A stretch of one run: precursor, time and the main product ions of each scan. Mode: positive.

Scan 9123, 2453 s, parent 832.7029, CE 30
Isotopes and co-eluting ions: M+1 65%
#mass|RA
81.0704|0.435
93.0705|0.578
120.9670|0.417
121.1017|0.551
149.1333|1.000
164.0081|0.558
355.0706|0.430
533.4218|0.974
603.5314|0.424
727.9100|0.436

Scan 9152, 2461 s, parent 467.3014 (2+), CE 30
#mass|RA
73.0292|0.122
80.0553|0.126
87.0449|0.180
89.0605|1.000
102.0682|0.099
124.0811|0.120
133.0862|0.967
149.1176|0.172
177.1123|0.275
221.1389|0.094

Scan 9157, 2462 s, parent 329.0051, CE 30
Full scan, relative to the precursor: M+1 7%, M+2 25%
#mass|RA
98.9848|1.000
112.8957|0.036
114.8941|0.034
159.0423|0.110
174.9924|0.102
184.9698|0.200
227.0164|0.051

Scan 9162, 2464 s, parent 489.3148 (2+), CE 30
#mass|RA
73.0290|0.081
87.0448|0.162
89.0606|1.000
91.5892|0.153
91.5953|0.327
133.0864|0.856
149.1173|0.126
155.0990|0.126
177.1125|0.305
327.2520|0.109

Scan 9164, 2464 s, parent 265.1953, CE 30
#mass|RA
84.9605|1.000
97.0083|0.642
102.9709|0.154
112.8960|0.136
127.0731|0.213
139.0552|0.263
139.0728|0.279
145.0173|0.262
163.0281|0.702
205.0751|0.333

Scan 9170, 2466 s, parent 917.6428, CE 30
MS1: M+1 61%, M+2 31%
#mass|RA
139.1712|0.822
355.7623|0.901
371.1808|1.000
515.9781|0.933
731.7235|1.000

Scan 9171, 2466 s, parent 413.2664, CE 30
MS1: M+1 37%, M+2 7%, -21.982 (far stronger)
#mass|RA
200.7854|0.138
226.9673|0.289
251.0037|0.733
269.0137|1.000
311.0605|0.747
378.4477|0.112
410.4651|0.114
413.2657|0.229

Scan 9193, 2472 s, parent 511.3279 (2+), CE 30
#mass|RA
80.0554|0.119
87.0447|0.105
89.0604|1.000
91.5900|0.247
91.5960|0.168
133.0862|0.883
177.1123|0.315
222.1477|0.097
358.6019|0.111
358.9619|0.097

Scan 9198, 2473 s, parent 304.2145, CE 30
#mass|RA
69.0707|0.289
111.1174|1.000
112.1207|0.081
199.1695|0.070

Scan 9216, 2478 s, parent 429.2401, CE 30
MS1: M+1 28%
#mass|RA
77.4924|0.250
91.5918|1.000
91.5969|0.377
112.8963|0.312
133.4409|0.291
278.6627|0.279
327.0779|0.380

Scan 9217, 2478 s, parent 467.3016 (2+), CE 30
#mass|RA
80.0555|0.074
87.0445|0.164
89.0605|1.000
91.5940|0.165
102.0680|0.184
124.0811|0.102
133.0863|0.911
149.1175|0.146
177.1123|0.308
199.1256|0.095

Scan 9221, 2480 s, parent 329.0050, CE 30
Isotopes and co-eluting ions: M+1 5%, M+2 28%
#mass|RA
98.9847|1.000
159.0421|0.143
174.9925|0.072
184.9693|0.184
227.0172|0.061

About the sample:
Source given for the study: Reticulitermes speratus
Instrument: Q Exactive
Run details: isolate: WMC_MT548; organism: Reticulitermes speratus; tissue: Worker midgut content
